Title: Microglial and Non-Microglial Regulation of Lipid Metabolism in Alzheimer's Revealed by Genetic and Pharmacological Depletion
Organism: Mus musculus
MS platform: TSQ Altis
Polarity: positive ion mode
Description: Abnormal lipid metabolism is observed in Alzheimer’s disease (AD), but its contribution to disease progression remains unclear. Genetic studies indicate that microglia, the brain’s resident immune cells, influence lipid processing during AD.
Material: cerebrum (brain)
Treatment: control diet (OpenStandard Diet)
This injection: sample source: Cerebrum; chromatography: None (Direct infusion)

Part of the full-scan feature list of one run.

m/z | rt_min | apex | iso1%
858.0 | 5.10 | 4.2e5 | -
950.2 | 5.10 | 3.2e5 | -
969.3 | 5.10 | 2.8e5 | -
751.2 | 5.12 | 6.0e5 | -
881.4 | 5.12 | 3.9e5 | -
945.4 | 5.12 | 3.7e5 | -
884.2 | 5.12 | 3.6e5 | -
906.3 | 5.12 | 3.5e5 | -
988.9 | 5.12 | 3.1e5 | -
689.4 | 5.13 | 8.9e5 | -
711.4 | 5.13 | 8.8e5 | -
864.5 | 5.13 | 4.9e5 | -
875.4 | 5.13 | 4.7e5 | -
786.0 | 5.13 | 4.7e5 | -
915.7 | 5.13 | 4.4e5 | -
951.5 | 5.13 | 3.9e5 | -
984.9 | 5.13 | 3.4e5 | -
927.3 | 5.13 | 3.4e5 | -
975.4 | 5.13 | 3.2e5 | -
854.8 | 5.14 | 5.7e5 | -
965.6 | 5.14 | 4.0e5 | 72
917.6 | 5.14 | 3.6e5 | -
918.1 | 5.14 | 3.5e5 | -
943.0 | 5.14 | 3.4e5 | -
980.3 | 5.14 | 3.1e5 | -
753.5 | 5.16 | 1.1e6 | -
731.6 | 5.16 | 9.1e5 | -
709.2 | 5.16 | 7.0e5 | -
721.5 | 5.16 | 7.0e5 | -
631.8 | 5.16 | 6.7e5 | -
664.4 | 5.16 | 6.3e5 | -
896.5 | 5.16 | 5.7e5 | -
921.0 | 5.16 | 3.8e5 | -
978.1 | 5.16 | 3.5e5 | -
932.2 | 5.16 | 3.2e5 | -
988.1 | 5.16 | 2.8e5 | -
702.9 | 5.17 | 6.5e5 | -
749.9 | 5.17 | 5.3e5 | -
883.2 | 5.17 | 4.7e5 | -
875.1 | 5.17 | 3.4e5 | -
925.3 | 5.17 | 3.2e5 | -
869.7 | 5.18 | 1.4e6 | 68
867.6 | 5.18 | 1.4e6 | 67
866.5 | 5.18 | 1.2e6 | -
871.7 | 5.18 | 9.4e5 | -
873.6 | 5.18 | 9.2e5 | 79
707.3 | 5.18 | 8.2e5 | -
879.5 | 5.18 | 7.5e5 | -
898.7 | 5.18 | 7.4e5 | -
885.5 | 5.18 | 6.3e5 | -
892.6 | 5.18 | 6.0e5 | 77
891.3 | 5.18 | 5.9e5 | -
878.5 | 5.18 | 5.7e5 | -
894.5 | 5.18 | 5.6e5 | -
868.3 | 5.18 | 5.2e5 | -
687.7 | 5.20 | 8.2e5 | -
825.6 | 5.20 | 5.5e5 | -
907.7 | 5.20 | 3.9e5 | -
931.3 | 5.20 | 3.2e5 | -
752.5 | 5.21 | 9.5e5 | -
901.6 | 5.21 | 4.5e5 | -
919.2 | 5.21 | 4.2e5 | -
715.2 | 5.22 | 8.8e5 | -
850.6 | 5.22 | 6.3e5 | -
699.9 | 5.22 | 6.0e5 | -
858.7 | 5.22 | 5.1e5 | -
843.2 | 5.22 | 5.0e5 | -
904.3 | 5.22 | 4.1e5 | -
970.5 | 5.22 | 3.6e5 | -
977.2 | 5.22 | 2.7e5 | -
856.0 | 5.24 | 4.2e5 | -
950.7 | 5.24 | 3.2e5 | -
727.2 | 5.25 | 5.2e5 | -
862.4 | 5.25 | 4.5e5 | -
704.0 | 5.25 | 4.4e5 | -
860.7 | 5.25 | 4.1e5 | -
872.9 | 5.25 | 3.7e5 | 86
973.8 | 5.25 | 3.6e5 | -
898.2 | 5.26 | 4.6e5 | -
905.7 | 5.26 | 4.4e5 | -
922.5 | 5.26 | 4.1e5 | -
962.7 | 5.26 | 3.9e5 | -
903.1 | 5.26 | 3.8e5 | -
876.3 | 5.26 | 3.7e5 | -
966.6 | 5.26 | 3.7e5 | -
872.1 | 5.26 | 3.5e5 | -
935.1 | 5.26 | 3.5e5 | -
989.4 | 5.26 | 3.3e5 | -
983.5 | 5.26 | 3.1e5 | -
623.3 | 5.28 | 1.0e6 | -
710.4 | 5.28 | 8.4e5 | -
752.8 | 5.28 | 5.3e5 | -
870.1 | 5.28 | 4.1e5 | -
889.9 | 5.28 | 3.7e5 | -
878.9 | 5.28 | 3.5e5 | -
939.2 | 5.29 | 3.8e5 | -
993.6 | 5.29 | 3.8e5 | -
996.5 | 5.29 | 3.6e5 | -
748.3 | 5.30 | 8.1e5 | -
925.7 | 5.30 | 4.9e5 | -
919.6 | 5.30 | 4.6e5 | -
906.6 | 5.30 | 4.5e5 | -
936.7 | 5.30 | 4.1e5 | -
990.7 | 5.30 | 3.4e5 | -
954.1 | 5.30 | 3.1e5 | -
616.4 | 5.32 | 9.1e5 | -
826.7 | 5.32 | 5.8e5 | -
858.2 | 5.32 | 5.0e5 | -
911.6 | 5.32 | 4.7e5 | -
900.6 | 5.32 | 4.6e5 | -
927.8 | 5.32 | 4.4e5 | -
888.8 | 5.32 | 4.4e5 | -
937.8 | 5.32 | 4.3e5 | -
866.3 | 5.32 | 4.2e5 | 74
973.4 | 5.32 | 3.5e5 | -
979.3 | 5.32 | 3.5e5 | 90
999.3 | 5.32 | 3.4e5 | -
943.0 | 5.33 | 1.3e6 | -
941.9 | 5.33 | 1.3e6 | -
754.3 | 5.33 | 1.3e6 | -
704.5 | 5.33 | 7.4e5 | -
945.8 | 5.33 | 7.4e5 | 71
677.7 | 5.33 | 6.9e5 | -
945.0 | 5.33 | 6.3e5 | -
944.4 | 5.33 | 5.9e5 | -
940.9 | 5.33 | 5.7e5 | -
943.6 | 5.33 | 5.5e5 | -
949.8 | 5.33 | 4.3e5 | -
962.1 | 5.33 | 3.7e5 | -
928.1 | 5.33 | 3.4e5 | -
976.3 | 5.33 | 3.1e5 | -
619.4 | 5.34 | 1.1e6 | -
891.8 | 5.34 | 4.3e5 | -
953.7 | 5.34 | 4.1e5 | -
960.2 | 5.34 | 3.6e5 | 84
958.2 | 5.34 | 3.0e5 | -
649.3 | 5.36 | 9.5e5 | -
664.0 | 5.36 | 6.2e5 | -
883.6 | 5.36 | 6.0e5 | -
892.8 | 5.36 | 5.4e5 | -
914.8 | 5.36 | 5.4e5 | -
865.5 | 5.36 | 5.3e5 | -
935.9 | 5.36 | 4.2e5 | -
994.2 | 5.36 | 4.0e5 | -
921.4 | 5.36 | 4.0e5 | -
929.2 | 5.36 | 3.8e5 | -
924.8 | 5.36 | 3.8e5 | -
998.1 | 5.36 | 3.4e5 | -
918.0 | 5.36 | 3.4e5 | -
982.9 | 5.36 | 3.3e5 | -
751.5 | 5.37 | 8.5e5 | -
844.5 | 5.37 | 5.8e5 | -
981.3 | 5.37 | 3.4e5 | 88
705.1 | 5.38 | 6.0e5 | -
893.7 | 5.38 | 5.2e5 | -
844.9 | 5.38 | 4.7e5 | -
955.5 | 5.38 | 3.8e5 | -
659.4 | 5.40 | 2.0e6 | -
658.5 | 5.40 | 1.4e6 | -
657.7 | 5.40 | 1.2e6 | -
714.5 | 5.40 | 7.3e5 | -
924.3 | 5.40 | 3.6e5 | -
940.0 | 5.40 | 3.5e5 | -
958.7 | 5.40 | 3.2e5 | -
899.3 | 5.41 | 5.9e5 | -
863.6 | 5.41 | 5.5e5 | -
872.6 | 5.41 | 4.7e5 | -
897.3 | 5.41 | 4.4e5 | -
911.2 | 5.41 | 4.2e5 | -
965.0 | 5.41 | 4.0e5 | -
661.7 | 5.42 | 6.6e5 | -
861.6 | 5.42 | 5.8e5 | -
717.0 | 5.42 | 5.6e5 | -
830.3 | 5.42 | 5.3e5 | -
871.4 | 5.42 | 4.7e5 | -
971.7 | 5.42 | 4.3e5 | -
920.9 | 5.42 | 4.2e5 | -
907.6 | 5.42 | 4.1e5 | -
957.0 | 5.42 | 3.7e5 | -
987.3 | 5.42 | 3.3e5 | -
943.9 | 5.42 | 3.3e5 | -
967.0 | 5.42 | 3.2e5 | -
731.4 | 5.44 | 9.8e5 | -
729.5 | 5.44 | 9.1e5 | -
705.5 | 5.44 | 8.2e5 | -
843.5 | 5.44 | 6.4e5 | -
858.1 | 5.44 | 5.6e5 | 76
890.5 | 5.44 | 5.1e5 | -
923.1 | 5.44 | 4.4e5 | -
882.5 | 5.44 | 4.3e5 | -
703.9 | 5.44 | 4.2e5 | -
901.1 | 5.44 | 4.1e5 | -
966.3 | 5.44 | 3.9e5 | -
981.9 | 5.44 | 3.6e5 | -
979.0 | 5.44 | 3.5e5 | -
984.4 | 5.44 | 3.2e5 | 85
883.1 | 5.46 | 3.3e5 | -
922.2 | 5.46 | 2.8e5 | -
717.8 | 5.48 | 6.3e5 | -
650.2 | 5.48 | 6.0e5 | -
619.6 | 5.49 | 8.5e5 | -
714.4 | 5.49 | 7.2e5 | -
665.0 | 5.49 | 6.3e5 | -
890.1 | 5.49 | 3.6e5 | -
980.9 | 5.49 | 3.1e5 | -
905.0 | 5.49 | 2.9e5 | -
797.6 | 5.50 | 2.1e6 | -
847.5 | 5.50 | 6.2e5 | -
720.7 | 5.50 | 6.0e5 | -
925.3 | 5.50 | 4.2e5 | -
915.4 | 5.50 | 4.0e5 | -
888.2 | 5.50 | 3.8e5 | -
884.2 | 5.50 | 3.6e5 | -
902.3 | 5.50 | 3.6e5 | -
948.1 | 5.50 | 3.4e5 | -
975.1 | 5.50 | 3.0e5 | -
950.1 | 5.50 | 2.9e5 | -
857.5 | 5.52 | 5.8e5 | -
910.6 | 5.52 | 4.4e5 | -
921.7 | 5.52 | 4.2e5 | -
926.7 | 5.52 | 3.8e5 | -
970.1 | 5.52 | 3.8e5 | -
957.9 | 5.52 | 3.6e5 | -
934.1 | 5.52 | 3.6e5 | -
951.1 | 5.52 | 3.3e5 | -
968.3 | 5.52 | 3.1e5 | -
972.2 | 5.52 | 2.9e5 | -
703.4 | 5.53 | 8.9e5 | -
829.7 | 5.53 | 6.4e5 | -
852.6 | 5.53 | 5.3e5 | 83
877.6 | 5.53 | 5.2e5 | 80
867.2 | 5.53 | 4.5e5 | -
903.6 | 5.53 | 4.3e5 | -
890.9 | 5.53 | 3.5e5 | -
621.3 | 5.54 | 1.0e6 | -
751.3 | 5.54 | 7.7e5 | -
854.6 | 5.54 | 6.3e5 | -
869.5 | 5.54 | 5.3e5 | -
885.8 | 5.54 | 5.1e5 | -
844.0 | 5.54 | 4.6e5 | -
906.1 | 5.54 | 4.4e5 | -
848.9 | 5.54 | 4.3e5 | -
931.7 | 5.54 | 4.0e5 | 78
882.7 | 5.54 | 4.0e5 | -
930.1 | 5.54 | 3.6e5 | -
997.1 | 5.54 | 3.4e5 | -
823.8 | 5.56 | 5.3e5 | -
862.4 | 5.56 | 5.3e5 | -
902.6 | 5.56 | 4.4e5 | -
896.6 | 5.56 | 4.4e5 | -
895.2 | 5.56 | 4.3e5 | -
918.3 | 5.56 | 3.6e5 | -
965.5 | 5.56 | 3.2e5 | -
967.3 | 5.56 | 2.8e5 | -
987.2 | 5.56 | 2.8e5 | -
831.5 | 5.57 | 6.8e5 | -
875.7 | 5.57 | 5.1e5 | -
879.6 | 5.57 | 4.8e5 | -
856.1 | 5.57 | 3.9e5 | -
994.9 | 5.57 | 3.3e5 | -
659.8 | 5.58 | 1.1e6 | -
853.4 | 5.58 | 5.1e5 | -
915.9 | 5.58 | 4.9e5 | 70
913.3 | 5.58 | 4.8e5 | -
949.6 | 5.58 | 4.3e5 | 83
929.6 | 5.58 | 4.1e5 | -
873.1 | 5.58 | 3.9e5 | 82
885.2 | 5.58 | 3.8e5 | -
886.9 | 5.58 | 3.6e5 | -
935.3 | 5.58 | 3.4e5 | -
988.9 | 5.58 | 2.8e5 | -
957.6 | 5.60 | 7.3e5 | 89
960.8 | 5.60 | 7.2e5 | -
745.2 | 5.60 | 7.0e5 | -
960.1 | 5.60 | 6.4e5 | -
689.8 | 5.60 | 6.0e5 | -
963.7 | 5.60 | 3.8e5 | -
944.8 | 5.60 | 3.7e5 | -
992.4 | 5.60 | 3.6e5 | -
944.0 | 5.60 | 3.2e5 | -
975.4 | 5.60 | 3.1e5 | -
985.4 | 5.60 | 2.8e5 | -
732.0 | 5.62 | 3.8e5 | -
998.9 | 5.62 | 3.2e5 | -
903.2 | 5.62 | 3.1e5 | -
988.1 | 5.62 | 3.1e5 | -
978.1 | 5.64 | 3.3e5 | -
961.7 | 5.65 | 3.7e5 | -
908.5 | 5.65 | 3.4e5 | -
917.9 | 5.65 | 3.1e5 | -
960.5 | 5.65 | 2.8e5 | -
824.3 | 5.68 | 4.1e5 | -
750.8 | 5.69 | 5.2e5 | -
822.3 | 5.69 | 4.6e5 | -
982.4 | 5.69 | 3.5e5 | -
893.1 | 5.69 | 3.4e5 | -
829.4 | 5.70 | 5.6e5 | -
871.0 | 5.70 | 3.9e5 | -
998.4 | 5.70 | 3.3e5 | -
980.0 | 5.70 | 2.9e5 | -
935.9 | 5.70 | 2.8e5 | -
878.5 | 5.72 | 4.0e5 | -
941.4 | 5.72 | 3.5e5 | -
856.4 | 5.73 | 4.9e5 | -
953.4 | 5.73 | 3.4e5 | -
881.8 | 5.73 | 3.3e5 | -
829.1 | 5.74 | 4.6e5 | -
978.0 | 5.74 | 3.4e5 | -
948.7 | 5.74 | 3.2e5 | -
988.7 | 5.74 | 2.9e5 | -
983.3 | 5.76 | 3.0e5 | -
711.2 | 5.77 | 8.0e5 | -
706.3 | 5.77 | 5.7e5 | -
712.9 | 5.77 | 5.1e5 | -
876.2 | 5.77 | 3.7e5 | -
935.5 | 5.77 | 3.7e5 | -
987.3 | 5.77 | 2.8e5 | -
673.6 | 5.78 | 8.3e5 | -
905.5 | 5.78 | 4.3e5 | -
847.0 | 5.78 | 4.0e5 | -
896.0 | 5.78 | 3.8e5 | -
924.2 | 5.78 | 3.5e5 | -
846.0 | 5.78 | 3.5e5 | -
952.5 | 5.78 | 3.4e5 | -
993.7 | 5.78 | 3.4e5 | -
991.5 | 5.78 | 3.3e5 | -
934.9 | 5.78 | 3.3e5 | -
732.9 | 5.80 | 7.2e5 | -
648.9 | 5.80 | 6.0e5 | -
965.2 | 5.80 | 3.9e5 | -
990.9 | 5.80 | 3.2e5 | -
942.2 | 5.80 | 3.2e5 | -
943.1 | 5.80 | 3.1e5 | -
938.3 | 5.80 | 3.0e5 | -
727.4 | 5.81 | 2.0e6 | -
729.5 | 5.81 | 2.0e6 | -
667.7 | 5.81 | 1.4e6 | -
728.1 | 5.81 | 7.2e5 | -
981.7 | 5.81 | 4.3e5 | -
852.4 | 5.81 | 3.9e5 | -
922.8 | 5.81 | 3.9e5 | -
928.1 | 5.81 | 3.8e5 | -
932.0 | 5.81 | 3.3e5 | -
974.5 | 5.81 | 3.0e5 | -
778.5 | 5.82 | 1.1e6 | -
649.5 | 5.82 | 8.7e5 | -
634.8 | 5.82 | 8.5e5 | -
829.9 | 5.82 | 4.7e5 | -
961.2 | 5.82 | 3.7e5 | -
909.3 | 5.82 | 3.6e5 | -
746.8 | 5.84 | 6.8e5 | -
825.5 | 5.84 | 5.2e5 | -
899.3 | 5.84 | 4.9e5 | -
862.9 | 5.84 | 3.9e5 | -
891.8 | 5.84 | 3.7e5 | -
957.8 | 5.84 | 3.4e5 | -
905.1 | 5.84 | 3.3e5 | -
703.2 | 5.85 | 7.8e5 | -
871.6 | 5.85 | 5.3e5 | -
966.8 | 5.85 | 4.2e5 | -
859.1 | 5.85 | 3.8e5 | -
938.7 | 5.85 | 3.7e5 | -
920.0 | 5.85 | 3.6e5 | -
933.6 | 5.85 | 3.5e5 | -
925.3 | 5.85 | 3.3e5 | -
954.1 | 5.85 | 3.0e5 | -
860.5 | 5.86 | 4.8e5 | -
719.8 | 5.86 | 4.6e5 | -
901.0 | 5.86 | 4.1e5 | -
970.7 | 5.86 | 4.0e5 | -
887.9 | 5.86 | 3.6e5 | -
751.8 | 5.88 | 7.4e5 | -
717.9 | 5.88 | 5.8e5 | -
844.6 | 5.88 | 5.7e5 | -
885.6 | 5.88 | 5.2e5 | -
843.1 | 5.88 | 4.5e5 | -
897.7 | 5.88 | 4.5e5 | -
895.5 | 5.88 | 4.4e5 | -
956.1 | 5.88 | 4.0e5 | -
923.3 | 5.88 | 3.1e5 | -
988.0 | 5.88 | 2.9e5 | -
627.1 | 5.89 | 8.5e5 | -
659.8 | 5.89 | 6.0e5 | -
684.2 | 5.89 | 5.5e5 | -
894.7 | 5.89 | 4.7e5 | -
881.7 | 5.89 | 4.6e5 | -
939.4 | 5.89 | 4.3e5 | 85
961.8 | 5.89 | 3.7e5 | -
964.8 | 5.89 | 3.6e5 | -
989.8 | 5.89 | 3.6e5 | -
992.8 | 5.89 | 3.3e5 | -
992.0 | 5.89 | 3.2e5 | -
673.3 | 5.91 | 1.1e6 | -
745.1 | 5.91 | 6.1e5 | -
858.6 | 5.91 | 5.2e5 | -
942.6 | 5.91 | 4.2e5 | -
995.7 | 5.91 | 3.9e5 | -
970.4 | 5.91 | 3.7e5 | -
994.0 | 5.91 | 3.5e5 | -
984.3 | 5.91 | 3.0e5 | 98
